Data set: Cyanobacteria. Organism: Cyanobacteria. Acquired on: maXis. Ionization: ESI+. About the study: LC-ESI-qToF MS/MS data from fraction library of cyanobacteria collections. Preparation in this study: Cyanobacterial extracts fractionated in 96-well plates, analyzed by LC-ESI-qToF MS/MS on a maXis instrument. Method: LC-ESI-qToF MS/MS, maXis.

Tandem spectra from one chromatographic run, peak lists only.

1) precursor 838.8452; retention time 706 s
(836.713, 7) (770.846, 25) (703.859, 17) (702.857, 38) (635.917, 7) (634.875, 24) (566.886, 61) (566.804, 7) (557.390, 10) (498.897, 25) (494.550, 8) (472.890, 8) (430.910, 35) (362.923, 21) (294.934, 11) (227.956, 7) (226.951, 100) (158.961, 14)

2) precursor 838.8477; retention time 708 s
(825.471, 8) (703.935, 13) (702.933, 20) (634.949, 15) (583.554, 10) (566.945, 57) (498.949, 23) (430.960, 15) (375.295, 8) (362.956, 11) (337.206, 7) (332.330, 8) (329.932, 10) (294.964, 14) (271.037, 8) (226.972, 100) (201.128, 9) (158.980, 22)

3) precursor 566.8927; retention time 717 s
(534.120, 5) (513.518, 5) (433.139, 7) (431.132, 71) (424.480, 5) (364.121, 11) (363.111, 84) (327.394, 4) (305.132, 5) (297.103, 4) (295.089, 27) (290.293, 5) (229.111, 6) (228.076, 5) (227.109, 5) (227.068, 100) (176.079, 6) (159.044, 40)

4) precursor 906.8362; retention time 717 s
(905.028, 10) (839.922, 13) (826.243, 11) (771.246, 28) (704.232, 10) (703.222, 12) (635.199, 16) (591.551, 12) (567.180, 17) (499.155, 11) (494.824, 14) (489.143, 10) (363.112, 25) (339.320, 9) (295.113, 16) (295.088, 12) (227.067, 100) (159.045, 14)

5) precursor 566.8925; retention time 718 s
(565.134, 5) (564.922, 5) (564.520, 4) (534.109, 4) (517.284, 5) (503.432, 4) (499.152, 5) (467.732, 4) (433.148, 5) (432.134, 7) (431.134, 57) (364.114, 10) (363.111, 100) (297.148, 4) (295.088, 19) (228.068, 7) (227.067, 96) (159.045, 27)

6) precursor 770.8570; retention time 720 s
(705.976, 13) (704.976, 12) (703.212, 11) (635.194, 17) (567.177, 25) (499.156, 68) (497.593, 8) (495.817, 9) (431.131, 69) (363.107, 29) (295.086, 23) (229.072, 8) (228.071, 14) (227.067, 100) (163.029, 10) (159.045, 26) (157.103, 9) (142.010, 9)

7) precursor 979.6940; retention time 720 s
(879.092, 20) (841.250, 20) (834.751, 23) (729.857, 39) (723.815, 83) (571.209, 26) (539.478, 22) (495.832, 22) (489.046, 19) (441.527, 21) (431.138, 53) (405.092, 22) (327.038, 20) (276.297, 22) (228.069, 21) (227.071, 100) (226.998, 26) (159.043, 22)

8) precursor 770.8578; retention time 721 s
(769.239, 9) (635.186, 9) (567.261, 8) (567.177, 26) (501.170, 8) (499.155, 18) (494.819, 11) (473.541, 8) (432.135, 9) (431.136, 21) (378.961, 12) (363.113, 39) (350.373, 8) (307.057, 8) (227.067, 100) (226.919, 9) (160.048, 11) (159.046, 39)

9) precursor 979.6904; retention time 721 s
(915.786, 27) (894.148, 29) (839.503, 24) (813.342, 27) (735.844, 22) (730.865, 28) (723.811, 100) (637.204, 23) (635.251, 23) (583.512, 27) (543.169, 29) (461.069, 24) (417.440, 35) (299.083, 29) (244.084, 27) (227.067, 59) (214.274, 22) (159.039, 46)

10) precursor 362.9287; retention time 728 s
(361.359, 6) (361.322, 3) (361.291, 3) (361.249, 4) (360.418, 4) (339.037, 4) (290.292, 3) (278.257, 3) (263.186, 4) (229.016, 5) (227.009, 100) (218.108, 4) (197.047, 4) (161.011, 3) (160.002, 3) (159.003, 83) (130.016, 4) (91.002, 5)

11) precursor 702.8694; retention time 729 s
(699.193, 9) (665.593, 10) (635.032, 11) (567.027, 24) (499.027, 29) (495.703, 9) (434.339, 10) (433.224, 8) (432.036, 15) (431.023, 100) (364.008, 9) (363.056, 9) (363.019, 46) (340.277, 8) (295.011, 12) (227.008, 90) (159.003, 68) (90.996, 9)

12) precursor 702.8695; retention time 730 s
(700.754, 9) (699.985, 8) (635.889, 11) (566.887, 44) (562.884, 8) (557.053, 8) (498.902, 15) (432.913, 13) (430.966, 16) (430.915, 80) (420.211, 9) (362.927, 21) (357.062, 8) (243.950, 8) (231.210, 8) (226.950, 100) (181.897, 8) (158.963, 40)

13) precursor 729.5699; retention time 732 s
(704.582, 7) (688.628, 10) (687.616, 34) (686.611, 77) (685.606, 100) (522.724, 8) (495.698, 7) (431.011, 20) (363.018, 12) (320.943, 10) (306.274, 8) (295.022, 8) (253.939, 8) (252.944, 7) (230.993, 7) (227.006, 11) (159.003, 11) (109.125, 7)

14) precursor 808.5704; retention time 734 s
(806.805, 4) (743.847, 4) (567.051, 4) (536.405, 7) (535.405, 13) (534.400, 6) (522.712, 5) (431.026, 5) (363.020, 6) (349.386, 3) (315.205, 4) (272.202, 4) (243.996, 4) (227.010, 8) (159.003, 3) (150.163, 4) (147.157, 16) (146.154, 100)

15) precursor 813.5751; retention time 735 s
(811.836, 7) (684.759, 9) (664.626, 7) (617.619, 7) (543.909, 8) (536.404, 17) (535.399, 44) (534.392, 14) (384.173, 9) (279.064, 8) (200.997, 8) (151.165, 12) (150.164, 13) (149.147, 8) (148.158, 14) (147.158, 14) (147.127, 12) (146.154, 100)

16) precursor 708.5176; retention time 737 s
(705.832, 20) (687.809, 15) (665.783, 19) (664.775, 62) (663.779, 85) (609.689, 13) (608.690, 17) (607.683, 31) (552.601, 38) (551.699, 13) (551.594, 37) (497.515, 16) (496.510, 32) (495.507, 100) (440.417, 13) (439.414, 24) (363.104, 26) (227.060, 28)

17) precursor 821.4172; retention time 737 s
(759.061, 5) (753.794, 5) (703.776, 5) (688.774, 7) (687.771, 17) (686.771, 46) (685.769, 100) (581.120, 7) (567.166, 6) (431.110, 8) (295.078, 5) (243.031, 5) (227.067, 9) (161.205, 5) (161.184, 17) (159.042, 5) (157.175, 12) (146.184, 7)

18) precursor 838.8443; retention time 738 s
(836.152, 10) (771.225, 11) (704.202, 9) (703.208, 28) (685.769, 11) (635.180, 16) (568.162, 8) (567.162, 30) (499.138, 13) (431.122, 11) (363.105, 6) (295.082, 7) (227.062, 100) (179.210, 7) (177.224, 11) (175.207, 16) (173.163, 13) (159.040, 26)

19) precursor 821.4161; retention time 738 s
(753.882, 6) (726.802, 7) (689.760, 5) (688.791, 5) (687.837, 8) (687.779, 26) (686.772, 48) (685.768, 100) (670.927, 5) (635.226, 5) (510.354, 5) (448.107, 6) (275.289, 5) (227.065, 15) (163.117, 5) (162.201, 8) (161.185, 13) (159.044, 6)

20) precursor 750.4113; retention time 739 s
(712.729, 19) (711.728, 59) (710.729, 55) (709.728, 91) (694.720, 8) (693.704, 6) (687.772, 14) (686.771, 34) (685.769, 100) (655.623, 6) (653.611, 6) (584.182, 5) (495.514, 5) (363.103, 5) (235.212, 5) (227.060, 9) (191.042, 5) (159.041, 5)

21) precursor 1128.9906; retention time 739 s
(856.251, 5) (829.339, 5) (771.254, 5) (718.552, 6) (686.772, 10) (685.770, 10) (590.376, 5) (530.780, 5) (468.770, 10) (467.910, 6) (467.769, 37) (466.761, 100) (462.530, 5) (431.166, 5) (431.125, 5) (244.050, 5) (227.061, 17) (159.042, 8)

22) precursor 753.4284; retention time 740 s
(750.576, 5) (713.558, 4) (712.559, 38) (711.556, 72) (710.560, 50) (709.555, 53) (695.528, 4) (694.519, 4) (693.522, 6) (687.609, 14) (686.612, 35) (685.605, 100) (653.495, 3) (363.007, 5) (299.063, 4) (272.266, 4) (227.009, 5) (145.851, 4)

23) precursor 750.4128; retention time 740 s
(748.023, 3) (713.568, 5) (712.559, 15) (711.557, 38) (710.558, 27) (709.559, 100) (703.622, 4) (695.534, 4) (694.532, 5) (693.522, 3) (687.619, 4) (686.610, 18) (685.609, 46) (663.614, 3) (653.476, 6) (446.983, 4) (431.014, 3) (227.008, 4)

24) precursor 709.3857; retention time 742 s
(695.486, 12) (665.459, 13) (664.457, 33) (663.569, 16) (663.452, 100) (637.448, 12) (608.416, 19) (607.387, 18) (552.326, 22) (551.330, 14) (502.939, 12) (496.276, 23) (495.257, 26) (439.207, 12) (294.938, 19) (244.952, 13) (242.920, 18) (226.952, 30)

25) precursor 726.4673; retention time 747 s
(723.576, 1) (703.612, 2) (694.599, 1) (688.608, 2) (687.611, 12) (686.610, 44) (685.700, 1) (685.605, 100) (684.344, 2) (658.781, 1) (592.958, 2) (567.331, 1) (431.018, 2) (405.034, 1) (348.310, 1) (227.005, 6) (218.979, 1) (118.150, 1)

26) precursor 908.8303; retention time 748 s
(906.800, 23) (905.795, 89) (904.791, 100) (771.047, 19) (635.031, 22) (627.429, 26) (626.425, 38) (625.424, 24) (608.406, 42) (582.421, 18) (567.392, 18) (567.037, 23) (566.387, 57) (540.399, 18) (539.391, 42) (538.391, 48) (504.369, 20) (227.008, 87)

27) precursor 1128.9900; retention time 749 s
(1083.503, 13) (1039.970, 14) (1028.064, 10) (1023.194, 12) (1016.773, 13) (760.997, 12) (531.996, 10) (515.999, 15) (499.028, 10) (469.651, 10) (468.651, 25) (467.651, 100) (466.968, 11) (431.014, 16) (420.988, 15) (363.011, 11) (295.002, 14) (227.004, 51)

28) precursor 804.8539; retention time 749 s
(761.602, 7) (739.137, 7) (704.997, 7) (685.634, 7) (567.026, 8) (499.019, 15) (437.967, 7) (431.020, 15) (363.021, 11) (334.157, 8) (325.129, 7) (295.022, 10) (264.187, 8) (227.005, 45) (167.910, 8) (159.000, 9) (146.153, 100) (137.138, 8)

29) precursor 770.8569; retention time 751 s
(767.545, 6) (744.854, 7) (702.871, 14) (634.879, 14) (566.891, 33) (500.904, 8) (498.903, 36) (473.084, 15) (430.920, 42) (417.013, 10) (362.929, 29) (298.922, 6) (242.921, 6) (228.957, 6) (227.957, 9) (226.952, 100) (216.925, 6) (158.964, 20)
